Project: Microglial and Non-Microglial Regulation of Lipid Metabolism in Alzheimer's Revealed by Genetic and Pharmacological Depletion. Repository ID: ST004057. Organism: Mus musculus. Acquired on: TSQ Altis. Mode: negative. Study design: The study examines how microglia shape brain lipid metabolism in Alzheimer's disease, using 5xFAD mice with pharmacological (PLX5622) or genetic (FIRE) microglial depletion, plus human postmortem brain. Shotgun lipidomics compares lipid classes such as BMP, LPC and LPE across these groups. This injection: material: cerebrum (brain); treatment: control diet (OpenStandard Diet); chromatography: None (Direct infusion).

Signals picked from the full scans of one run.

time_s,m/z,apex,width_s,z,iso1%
26,706.2,2.2e4,4,-,-
26,815.7,2.1e4,7,-,-
26,851.4,1.9e4,11,-,-
26,608.4,1.9e4,12,-,-
26,635.4,1.8e4,15,-,-
26,509.1,1.8e4,10,-,-
26,981.2,1.7e4,10,-,-
26,511.8,1.0e4,5,-,-
27,889.5,4.0e4,9,-,-
27,524.2,3.1e4,8,-,-
27,934.7,3.0e4,13,-,-
27,824.5,3.0e4,10,-,-
27,922.7,2.9e4,7,-,-
27,739.4,2.8e4,10,-,-
27,776.4,2.8e4,11,-,-
27,948.3,2.7e4,7,-,-
27,947.1,2.7e4,14,-,-
27,631.3,2.6e4,10,-,-
27,633.3,2.5e4,8,-,-
27,896.1,2.5e4,14,-,-
27,585.3,2.5e4,8,-,-
27,979.2,2.4e4,11,-,-
27,507.3,2.3e4,6,-,-
27,502.3,2.3e4,6,-,-
27,974.7,2.2e4,18,-,-
27,741.7,2.1e4,6,-,-
27,651.4,2.1e4,4,-,-
27,522.2,2.0e4,8,-,-
27,531.5,2.0e4,4,-,-
27,874.4,1.9e4,13,-,-
27,900.6,1.9e4,7,-,-
27,999.0,1.9e4,5,-,-
27,965.2,1.9e4,14,-,-
27,675.2,1.9e4,12,-,-
27,875.3,1.9e4,17,-,-
27,716.0,1.8e4,7,-,-
27,994.9,1.7e4,16,-,-
27,932.5,1.7e4,16,-,-
27,698.4,1.7e4,15,-,-
27,960.6,1.7e4,9,-,-
27,913.7,1.7e4,13,-,-
27,949.0,1.6e4,10,-,-
27,950.0,1.6e4,10,-,-
27,730.1,1.5e4,5,-,-
28,951.4,4.8e4,12,-,-
28,884.1,4.0e4,5,-,-
28,787.7,3.0e4,13,-,-
28,954.9,2.5e4,13,1,83
28,946.5,2.4e4,8,-,-
28,819.5,2.4e4,9,-,-
28,849.0,2.3e4,10,-,-
28,868.6,2.3e4,11,-,-
28,695.2,2.2e4,14,-,-
28,509.3,2.1e4,9,-,-
28,927.5,2.0e4,16,-,-
28,650.4,2.0e4,7,-,-
28,793.3,1.9e4,8,-,-
28,663.7,1.9e4,7,-,-
28,785.5,1.8e4,7,-,-
28,520.5,1.5e4,10,-,-
28,563.9,1.3e4,8,-,-
28,570.5,1.2e4,13,-,-
28,575.6,8.1e3,15,-,-
29,809.5,3.5e4,5,-,-
29,733.3,3.4e4,7,-,-
29,760.9,3.0e4,6,-,-
29,571.3,2.7e4,7,-,-
29,921.4,2.4e4,14,-,-
29,534.2,2.1e4,6,-,-
29,557.1,1.8e4,7,-,-
29,654.4,1.4e4,8,-,-
29,682.6,1.3e4,15,-,-
29,558.7,9.9e3,6,-,-
30,837.7,3.0e4,15,-,-
30,605.4,2.6e4,8,-,-
30,955.5,2.6e4,9,1,78
30,906.8,2.5e4,11,-,-
30,705.2,2.2e4,9,-,-
30,959.7,2.2e4,6,-,-
30,890.3,2.1e4,8,-,-
30,556.3,2.1e4,5,-,-
30,990.1,1.8e4,15,-,-
30,919.4,1.8e4,17,-,-
30,510.3,1.5e4,5,-,-
30,682.2,1.4e4,9,-,-
30,798.0,1.3e4,8,-,-
31,967.6,3.3e4,7,-,-
31,839.4,2.8e4,8,-,-
31,588.5,2.4e4,19,-,-
31,843.3,2.3e4,16,-,-
31,969.5,2.3e4,12,-,-
31,858.8,2.1e4,10,-,-
31,656.2,1.8e4,8,-,-
31,853.9,1.7e4,7,-,-
31,620.8,1.6e4,7,-,-
31,632.4,1.6e4,19,-,-
31,616.4,1.5e4,4,-,-
32,847.7,3.1e4,3,-,-
32,870.4,2.7e4,12,-,-
33,745.8,2.9e4,8,-,-
33,884.6,2.6e4,20,-,-
33,959.4,2.4e4,15,-,-
33,736.2,2.0e4,20,-,-
33,532.4,1.5e4,24,-,-
33,644.9,1.5e4,7,-,-
33,958.4,1.2e4,6,-,-
34,755.5,2.6e4,5,-,-
34,698.1,2.5e4,7,-,-
34,661.5,2.1e4,13,-,-
34,920.1,1.9e4,21,-,-
34,796.9,1.8e4,6,-,-
34,971.0,1.4e4,10,-,-
35,759.3,3.6e4,6,-,-
35,879.4,3.3e4,5,1,77
35,992.5,2.9e4,20,1,73
35,952.7,2.6e4,7,-,-
35,982.6,2.6e4,21,-,-
35,867.4,2.4e4,16,-,-
35,806.2,2.4e4,10,-,-
35,962.6,2.2e4,5,-,-
35,802.3,2.1e4,28,-,-
35,641.9,1.4e4,12,-,-
36,992.9,3.1e4,7,-,-
36,572.6,2.5e4,7,-,-
36,988.5,2.4e4,9,-,-
36,670.9,2.3e4,5,-,-
36,574.3,2.2e4,19,-,-
36,653.8,1.5e4,5,-,-
37,678.5,2.4e5,24,-,-
37,807.2,4.3e4,7,-,-
37,904.2,3.0e4,4,-,-
37,721.8,2.6e4,9,-,-
37,548.4,2.6e4,8,-,-
37,992.0,2.2e4,7,-,-
37,829.0,2.1e4,8,-,-
37,759.9,1.3e4,8,-,-
38,896.5,3.4e4,6,-,-
38,884.9,3.3e4,4,-,-
38,905.8,3.1e4,7,-,-
38,819.3,3.0e4,7,-,-
38,970.6,2.8e4,4,-,-
38,735.4,2.7e4,11,-,-
38,853.0,2.7e4,15,-,-
38,946.5,2.3e4,6,-,-
38,713.2,2.2e4,8,-,-
38,922.9,1.9e4,7,-,-
38,909.0,1.8e4,25,-,-
38,516.1,1.5e4,13,-,-
38,542.2,1.5e4,10,-,-
38,856.1,1.1e4,9,-,-
39,579.2,4.0e4,10,-,-
39,949.5,3.8e4,13,1,52
39,920.6,3.0e4,17,-,-
39,662.4,3.0e4,13,-,-
39,965.6,2.8e4,35,-,-
39,580.0,2.8e4,3,-,-
39,859.5,2.4e4,5,-,-
39,985.7,2.0e4,15,-,-
39,682.4,2.0e4,4,-,-
39,656.3,1.9e4,10,-,-
39,977.8,1.8e4,15,-,-
40,827.4,4.7e4,4,1,56
40,565.4,3.5e4,10,-,-
40,932.6,2.6e4,4,-,-
40,741.7,2.3e4,5,-,-
40,628.5,2.2e4,7,-,-
40,928.5,2.1e4,11,-,-
40,968.6,2.1e4,7,-,-
40,621.5,1.9e4,6,-,-
40,629.9,1.9e4,5,-,-
40,955.1,1.9e4,9,-,-
41,846.7,4.9e4,14,-,-
41,914.6,4.0e4,6,-,-
41,970.3,3.3e4,8,-,-
41,554.3,3.0e4,10,-,-
41,947.5,2.9e4,27,-,-
41,874.6,2.8e4,9,-,-
41,783.3,2.7e4,16,-,-
41,667.4,2.7e4,20,-,-
41,993.9,2.5e4,8,-,-
41,901.5,2.4e4,12,-,-
41,561.4,2.4e4,20,-,-
41,665.7,2.0e4,8,-,-
41,972.2,1.8e4,5,-,-
41,936.1,1.6e4,9,-,-
41,632.1,1.5e4,4,-,-
42,832.8,4.9e4,12,-,-
42,717.0,3.8e4,11,-,-
42,584.4,3.6e4,7,-,-
42,784.5,3.5e4,13,-,-
42,697.4,3.3e4,21,-,-
42,677.3,3.0e4,7,-,-
42,926.3,2.9e4,4,-,-
42,959.8,2.8e4,12,-,-
42,651.2,2.6e4,9,-,-
42,670.4,2.6e4,13,-,-
42,608.5,2.4e4,6,-,-
42,995.7,2.2e4,21,-,-
42,971.8,1.7e4,17,-,-
42,666.8,1.5e4,18,-,-
43,592.6,3.8e4,11,-,-
43,999.4,3.7e4,14,-,-
43,601.1,3.3e4,5,-,-
43,904.4,3.0e4,7,-,-
43,941.2,3.0e4,15,-,-
43,731.2,3.0e4,6,-,-
43,803.6,2.9e4,8,-,-
43,921.2,2.7e4,9,-,-
43,707.1,2.0e4,7,-,-
43,975.2,2.0e4,16,-,-
43,867.9,2.0e4,7,-,-
43,957.9,1.4e4,5,-,-
43,588.9,1.3e4,4,-,-
44,586.4,4.8e4,6,-,-
44,827.8,4.0e4,4,-,-
44,996.5,3.9e4,19,-,-
44,849.2,3.7e4,8,-,-
44,918.7,3.1e4,13,-,-
44,882.6,3.0e4,34,-,-
44,634.4,2.8e4,14,-,-
44,917.2,2.8e4,14,-,-
44,945.1,2.5e4,9,-,-
44,677.5,2.3e4,18,-,-
44,534.4,2.2e4,11,1,54
44,823.8,1.8e4,13,-,-
44,582.6,1.7e4,13,-,-
45,875.3,3.7e4,5,-,-
45,943.5,3.6e4,12,-,-
45,705.4,3.4e4,13,1,47
45,966.4,3.4e4,9,-,-
45,976.6,3.3e4,8,1,75
45,603.5,3.2e4,5,-,-
45,642.4,3.2e4,22,-,-
45,621.3,3.1e4,14,-,-
45,718.6,3.1e4,9,-,-
45,964.4,3.1e4,16,-,-
45,671.5,2.7e4,13,-,-
45,929.9,2.7e4,12,-,-
45,988.7,2.5e4,4,-,-
45,972.7,2.3e4,7,-,-
45,982.1,2.2e4,7,-,-
45,696.3,2.0e4,14,-,-
45,628.1,1.8e4,9,-,-
46,871.5,5.0e4,12,-,-
46,851.5,4.4e4,6,-,-
46,866.5,4.0e4,6,-,-
46,647.5,3.9e4,25,-,-
46,890.4,3.4e4,8,-,-
46,814.9,3.3e4,8,-,-
46,713.5,3.2e4,9,-,-
46,995.4,3.0e4,4,-,-
46,756.4,2.9e4,16,-,-
46,710.5,2.8e4,15,-,-
47,781.4,3.8e4,23,-,-
47,771.1,3.7e4,12,-,-
47,877.8,3.6e4,15,-,-
47,519.3,3.5e4,21,-,-
47,843.6,3.3e4,15,-,-
47,937.1,2.2e4,6,-,-
47,611.2,2.2e4,20,-,-
47,946.9,2.0e4,16,-,-
47,948.5,2.0e4,17,-,-
47,899.6,1.9e4,8,-,-
48,800.5,3.7e4,6,-,-
48,807.2,3.4e4,7,-,-
48,873.8,3.2e4,6,-,-
48,991.5,2.8e4,7,-,-
48,925.9,2.2e4,8,-,-
48,831.9,2.0e4,5,-,-
48,510.2,1.7e4,16,-,-
48,592.0,1.2e4,6,-,-
49,950.5,3.3e4,7,-,-
49,922.8,3.1e4,7,-,-
49,915.5,3.1e4,13,-,-
49,969.1,2.7e4,9,-,-
49,926.8,2.6e4,11,1,66
49,967.0,2.2e4,7,-,-
49,938.4,2.1e4,39,-,-
49,935.8,1.9e4,8,-,-
49,652.2,1.4e4,8,-,-
50,879.7,4.3e4,8,-,-
50,760.4,4.0e4,23,-,-
50,961.8,3.0e4,14,-,-
50,683.8,2.6e4,4,-,-
50,508.3,2.6e4,12,-,-
50,662.6,1.9e4,5,-,-
51,990.4,3.1e4,15,-,-
51,614.9,3.0e4,7,1,64
51,597.9,2.6e4,9,-,-
51,710.1,2.2e4,4,-,-
51,958.3,1.9e4,12,-,-
52,816.6,4.8e4,12,-,-
52,718.3,2.7e4,6,-,-
52,976.9,2.3e4,6,-,-
52,753.0,2.0e4,11,-,-
52,596.7,1.6e4,5,-,-
52,626.8,1.4e4,6,-,-
53,874.8,3.3e4,13,-,-
53,954.6,2.8e4,7,-,-
53,995.6,2.7e4,8,-,-
53,897.0,2.4e4,9,-,-
53,578.6,2.2e4,6,-,-
54,865.5,5.8e4,19,-,-
54,711.0,2.6e4,12,-,-
54,692.8,2.4e4,17,-,-
55,683.4,3.8e4,12,-,-
55,637.7,1.9e4,7,-,-
56,984.8,3.3e4,4,-,-
56,969.9,1.9e4,17,-,-
57,855.5,3.6e4,9,-,-
57,574.4,2.4e4,6,-,-
